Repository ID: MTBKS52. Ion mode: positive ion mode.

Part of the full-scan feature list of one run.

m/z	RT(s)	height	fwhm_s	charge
401.940	1058	4.6e1	4	-
545.482	1058	2.6e1	4	-
540.546	1058	3.9e1	3	-
626.567	1058	3.6e1	4	-
530.837	1058	3.2e1	17	-
584.602	1058	3.0e1	5	-
1221.739	1058	2.8e1	6	-
518.460	1058	1.7e1	8	-
1021.639	1059	4.9e1	4	-
571.485	1059	2.4e1	9	-
1081.819	1059	4.4e1	5	-
682.630	1059	3.8e1	6	-
577.545	1059	3.7e1	8	-
841.810	1059	3.2e1	5	-
641.564	1059	3.0e1	2	-
612.534	1059	2.6e1	4	-
673.881	1060	5.8e1	12	-
638.644	1060	5.3e1	9	-
704.693	1060	4.9e1	3	1
666.816	1060	4.8e1	9	-
628.568	1060	4.6e1	3	-
621.610	1060	4.5e1	2	-
647.600	1060	3.7e1	4	-
1217.794	1060	3.4e1	9	-
655.596	1060	2.9e1	5	-
1194.727	1060	2.4e1	5	-
567.881	1060	2.2e1	8	-
1106.669	1060	1.8e1	4	-
1216.753	1060	4.2e1	2	-
611.613	1060	3.0e1	4	-
758.744	1060	2.5e1	5	-
1111.772	1060	2.5e1	4	-
556.577	1060	2.5e1	6	-
521.465	1060	2.3e1	4	-
804.807	1060	1.6e1	4	-
1149.789	1061	4.7e1	8	-
700.644	1061	4.5e1	5	-
534.498	1061	3.6e1	7	-
643.600	1061	3.4e1	4	-
589.540	1061	3.3e1	3	-
907.814	1061	3.0e1	8	-
1215.768	1061	3.0e1	4	-
583.594	1061	2.6e1	4	-
730.715	1061	2.4e1	3	-
559.499	1061	2.0e1	7	-
570.498	1061	1.5e1	3	-
1068.727	1061	1.4e1	6	-
1280.719	1061	1.3e1	4	-
1246.761	1061	5.4e1	9	-
1006.743	1061	4.7e1	11	-
1074.737	1061	4.5e1	12	-
649.640	1061	4.3e1	8	-
1382.736	1061	4.1e1	9	-
665.661	1061	3.0e1	3	-
796.764	1061	2.3e1	5	-
877.844	1062	5.6e1	11	-
674.643	1062	5.3e1	4	-
614.566	1062	4.5e1	7	-
1314.754	1062	4.5e1	5	-
1081.807	1062	4.5e1	6	-
1221.755	1062	4.4e1	4	-
627.565	1062	3.8e1	9	-
1210.697	1062	3.7e1	7	-
720.703	1062	3.3e1	4	-
597.612	1062	3.3e1	10	-
841.794	1062	2.9e1	5	-
669.617	1062	2.9e1	5	-
735.797	1062	2.9e1	3	-
975.792	1062	2.6e1	8	-
582.863	1062	2.2e1	5	-
227.953	1062	2.1e1	4	-
870.781	1062	5.1e1	4	1
1006.758	1062	5.0e1	4	-
1074.754	1062	4.7e1	7	-
623.630	1062	4.4e1	4	-
549.501	1062	3.2e1	11	-
710.674	1062	3.0e1	5	-
703.645	1062	3.0e1	5	-
569.573	1062	2.7e1	4	-
742.720	1062	2.3e1	7	-
1618.628	1062	2.2e1	6	-
940.796	1062	2.0e1	6	-
1158.715	1062	1.4e1	7	-
1142.729	1063	4.6e1	9	-
1314.732	1063	4.4e1	4	-
617.574	1063	4.2e1	6	-
684.636	1063	3.7e1	3	-
1278.689	1063	3.3e1	7	-
242.927	1063	2.7e1	9	-
732.751	1063	2.6e1	6	-
822.969	1063	1.6e1	5	-
1754.600	1063	1.6e1	4	-
401.936	1063	5.5e1	8	-
945.824	1063	4.9e1	6	-
589.533	1063	4.5e1	3	-
619.599	1063	4.3e1	6	-
526.533	1063	3.3e1	5	-
558.499	1063	3.1e1	5	-
1353.768	1063	2.8e1	7	-
541.535	1063	2.0e1	5	-
818.767	1063	1.9e1	5	-
870.770	1064	5.0e1	5	-
577.534	1064	4.2e1	6	-
716.683	1064	4.2e1	4	-
643.585	1064	3.5e1	5	-
512.514	1064	2.8e1	8	-
528.547	1064	2.5e1	5	-
1075.746	1064	2.3e1	8	-
537.909	1064	5.8e1	12	-
602.557	1064	4.9e1	5	-
1021.640	1064	4.4e1	6	1
615.558	1064	3.8e1	6	-
575.524	1064	3.5e1	8	-
825.813	1064	1.3e1	4	-
514.530	1064	1.3e1	4	-
579.559	1065	4.9e1	6	-
273.165	1065	3.8e1	4	-
229.140	1065	3.6e1	3	-
510.491	1065	2.7e1	5	-
494.466	1065	2.1e1	6	-
724.661	1065	2.1e1	5	-
984.814	1065	1.8e1	4	-
521.483	1065	1.8e1	7	-
644.603	1065	5.6e1	7	-
938.764	1065	5.4e1	7	-
526.523	1065	3.8e1	3	-
510.502	1065	3.3e1	4	-
661.643	1065	3.2e1	4	-
573.504	1065	2.7e1	4	-
548.509	1066	4.8e1	4	-
540.551	1066	4.6e1	7	-
642.585	1066	4.6e1	4	-
649.629	1066	4.4e1	5	-
704.681	1066	4.2e1	5	-
656.591	1066	3.9e1	5	-
609.602	1066	3.9e1	4	-
685.625	1066	1.9e1	9	-
294.945	1066	1.7e1	5	-
619.584	1066	5.1e1	13	-
536.514	1066	4.2e1	8	-
628.577	1066	3.9e1	5	-
561.507	1066	3.4e1	11	-
567.555	1066	3.2e1	11	-
545.465	1066	2.7e1	3	-
1278.696	1066	2.5e1	2	-
672.629	1067	5.1e1	6	-
441.295	1067	4.9e1	4	-
686.641	1067	4.2e1	3	-
563.528	1067	3.9e1	3	-
506.462	1067	2.1e1	7	-
617.566	1068	4.4e1	4	-
588.547	1068	4.3e1	3	-
679.687	1068	3.6e1	3	-
102.507	1069	5.4e1	2	-
312.891	1069	4.6e1	2	-
462.829	1069	3.8e1	3	-
117.961	1070	5.4e1	2	-
137.969	1070	5.4e1	3	-
359.807	1070	2.6e1	5	-
479.713	1070	2.4e1	6	-
108.962	1070	1.7e1	7	-
163.992	1071	2.5e1	6	-
371.830	1071	1.9e1	4	-
358.817	1072	4.3e1	7	-
546.635	1072	3.1e1	4	-
459.734	1072	2.2e1	4	-
315.812	1072	2.1e1	3	-
429.734	1073	3.4e1	3	-
212.880	1073	3.1e1	4	-
355.830	1073	3.0e1	4	-
397.742	1073	2.9e1	4	-
163.988	1073	2.5e1	8	-
709.572	1073	1.1e1	5	-
274.862	1073	5.7e1	3	-
174.956	1073	3.1e1	4	-
272.877	1073	3.0e1	5	-
513.670	1073	1.7e1	5	-
176.970	1073	1.4e1	4	-
425.760	1074	5.5e1	3	-
314.818	1074	2.9e1	4	-
139.465	1074	1.5e1	3	-
172.960	1074	3.7e1	5	-
255.915	1074	1.7e1	4	-
214.888	1075	2.0e1	4	-
270.887	1075	4.7e1	5	-
420.778	1075	3.5e1	5	-
408.784	1076	3.3e1	6	-
100.510	1076	2.1e1	9	-
136.462	1076	1.3e1	3	-
275.887	1076	4.4e1	3	-
110.518	1076	3.5e1	11	-
126.961	1076	2.9e1	8	-
153.002	1076	1.9e1	5	-
143.962	1077	3.8e1	9	-
299.898	1077	2.7e1	6	-
230.894	1077	2.1e1	4	-
455.767	1077	2.9e1	11	-
109.020	1077	1.6e1	9	-
459.744	1077	1.5e1	3	-
294.852	1077	1.4e1	4	-
406.795	1077	1.0e1	3	-
112.960	1078	5.3e1	8	-
305.861	1078	4.1e1	5	-
350.873	1078	3.0e1	8	-
405.796	1078	2.1e1	4	-
338.844	1079	5.0e1	25	-
210.924	1079	4.6e1	7	-
309.840	1079	3.1e1	8	-
195.921	1079	1.4e1	4	-
146.976	1079	2.4e1	9	-
134.475	1079	1.9e1	11	-
238.939	1079	1.6e1	4	-
185.960	1080	4.6e1	9	-
185.916	1080	2.2e1	6	-
173.946	1080	1.0e1	5	-
457.747	1080	2.0e1	4	-
347.867	1080	1.2e1	5	-
148.473	1080	1.1e1	5	-
414.745	1081	4.8e1	6	-
223.910	1081	2.0e1	5	-
131.928	1081	1.8e1	3	-
223.913	1081	2.5e1	11	-
137.985	1081	1.4e1	6	-
386.831	1082	3.2e1	10	-
249.385	1082	2.4e1	5	-
303.880	1082	2.4e1	8	-
133.971	1082	2.3e1	14	-
125.469	1082	2.0e1	14	-
654.630	1082	1.5e1	7	-
103.955	1082	1.4e1	7	-
579.659	1082	1.2e1	4	-
136.459	1082	1.2e1	11	-
334.873	1082	5.5e1	6	-
236.946	1082	3.4e1	6	-
408.778	1083	2.6e1	12	-
426.845	1083	2.0e1	3	-
420.799	1083	1.6e1	3	-
310.846	1083	4.6e1	10	-
305.866	1083	4.2e1	6	-
127.453	1083	1.8e1	2	-
336.862	1084	2.2e1	4	-
225.897	1084	1.6e1	8	-
122.967	1084	1.0e1	4	-
115.967	1084	4.2e1	24	-
307.854	1084	1.4e1	3	-
375.789	1084	1.3e1	4	-
299.850	1084	1.3e1	4	-
180.989	1084	1.1e1	6	-
293.848	1085	5.0e1	7	-
165.448	1085	4.5e1	15	-
275.886	1085	3.1e1	10	-
210.926	1085	3.2e1	6	-
185.917	1085	2.4e1	4	-
262.855	1085	1.6e1	5	-
140.993	1086	1.4e1	3	-
294.847	1086	1.2e1	5	-
174.452	1086	1.0e1	6	-
156.968	1087	2.7e1	9	-
414.743	1087	4.9e1	9	-
145.932	1087	3.4e1	14	-
184.973	1087	1.7e1	3	-
291.854	1087	1.5e1	4	-
408.787	1088	3.3e1	7	-
131.933	1088	1.1e1	5	-
261.896	1088	1.1e1	3	-
242.884	1089	1.3e1	3	-
194.918	1089	1.0e1	4	-
256.891	1089	1.8e1	5	-
112.016	1089	1.7e1	7	-
415.759	1089	1.5e1	5	-
420.776	1089	1.1e1	5	-
285.894	1090	1.2e1	7	-
147.967	1090	2.5e1	4	-
144.930	1090	2.3e1	3	-
369.755	1090	1.4e1	2	-
339.842	1090	1.1e1	6	-
318.792	1091	1.5e1	4	-
410.768	1091	2.9e1	8	-
259.884	1091	2.6e1	4	-
304.885	1091	2.1e1	16	-
318.798	1091	1.8e1	4	-
336.866	1091	1.7e1	4	-
153.945	1091	1.4e1	14	-
144.983	1091	1.3e1	5	-
453.783	1091	1.1e1	4	-
310.845	1092	4.8e1	8	-
305.882	1092	2.4e1	7	-
153.940	1092	1.5e1	8	-
263.866	1092	3.4e1	8	-
293.847	1093	4.7e1	6	-
334.869	1093	4.2e1	3	-
276.894	1093	2.2e1	4	-
248.865	1093	1.2e1	7	-
217.857	1093	1.1e1	6	-
293.841	1094	3.4e1	6	-
112.956	1094	3.1e1	6	-
263.871	1095	2.8e1	6	-
398.752	1096	1.4e1	9	-
193.923	1098	5.3e1	2	-
171.993	1099	1.1e1	7	-
139.967	1100	4.9e1	5	-
143.960	1100	4.9e1	28	-
145.931	1102	3.6e1	5	-
159.970	1102	2.9e1	4	-
117.935	1102	2.9e1	4	-
184.992	1102	1.2e1	3	-
154.992	1103	3.0e1	6	-
163.941	1103	1.2e1	4	-
186.959	1105	4.7e1	6	-
275.892	1105	1.5e1	4	-
193.921	1106	4.9e1	6	-
128.953	1106	5.8e1	4	-
408.791	1107	1.9e1	10	-
235.875	1107	1.4e1	3	-
112.964	1107	2.0e1	4	-
310.846	1107	2.0e1	6	-
131.970	1107	1.1e1	4	-
145.931	1109	4.4e1	6	-
234.951	1109	1.4e1	4	-
114.970	1109	3.0e1	4	-
131.934	1109	1.2e1	5	-
139.020	1110	1.2e1	5	-
139.968	1110	3.5e1	9	-
146.941	1110	2.1e1	5	-
310.851	1110	1.8e1	4	-
293.848	1110	1.5e1	6	-
236.941	1110	1.2e1	5	-
186.956	1111	3.4e1	7	-
246.865	1111	2.7e1	7	-
112.960	1111	1.6e1	7	-
338.848	1111	2.5e1	4	-
263.869	1111	2.4e1	4	-
154.964	1111	2.0e1	8	-
263.865	1112	2.3e1	8	-
186.961	1113	4.3e1	3	-
338.838	1114	1.9e1	7	-
293.853	1114	1.0e1	5	-
163.942	1115	1.2e1	4	-
263.866	1115	2.0e1	4	-
146.937	1117	2.3e1	8	-
363.796	1117	1.2e1	7	-
145.934	1118	5.3e1	20	-
193.921	1118	2.6e1	17	-
139.962	1119	2.6e1	4	-
408.782	1120	1.6e1	9	-
146.940	1121	2.6e1	5	-
111.969	1121	1.6e1	8	-
112.958	1121	1.2e1	7	-
100.933	1122	2.1e1	22	-
146.935	1124	2.6e1	4	-
143.960	1125	3.7e1	6	-
262.854	1125	1.3e1	3	-
146.939	1127	3.0e1	16	-
414.747	1127	1.5e1	6	-
195.920	1127	1.2e1	7	-
159.964	1128	1.9e1	3	-
112.953	1128	1.2e1	4	-
276.893	1128	1.0e1	4	-
408.787	1128	1.4e1	4	-
235.866	1129	1.5e1	5	-
135.946	1129	3.5e1	21	-
117.935	1130	4.1e1	31	-
414.747	1131	1.5e1	6	-
186.960	1132	2.8e1	6	-
258.888	1134	2.6e1	9	-
143.959	1135	4.2e1	19	-
163.943	1136	2.2e1	14	-
193.921	1136	1.6e1	7	-
145.930	1137	3.9e1	8	-
159.967	1139	1.1e1	3	-
107.952	1142	2.4e1	35	-
135.944	1142	3.6e1	7	-
195.920	1142	1.1e1	5	-
130.968	1143	3.7e1	9	-
186.957	1143	2.6e1	9	-
142.963	1143	2.3e1	8	-
146.937	1144	2.1e1	5	-
114.962	1145	1.6e1	7	-
193.925	1146	1.4e1	5	-
135.947	1146	4.3e1	13	-
195.916	1149	1.1e1	6	-
145.936	1151	4.3e1	6	-
193.922	1151	1.2e1	5	-
159.964	1152	1.1e1	8	-
146.941	1155	2.0e1	4	-
118.945	1156	4.3e1	9	-
146.937	1157	2.1e1	13	-
135.945	1157	3.9e1	11	-
139.970	1157	1.5e1	5	-
263.866	1158	1.6e1	5	-
258.887	1158	1.5e1	6	-
145.932	1159	4.5e1	6	-
241.882	1160	1.2e1	4	-
100.934	1162	1.3e1	3	-
241.887	1162	1.1e1	7	-
113.963	1163	5.5e1	3	-
145.935	1165	4.4e1	5	-
100.932	1165	1.4e1	4	-
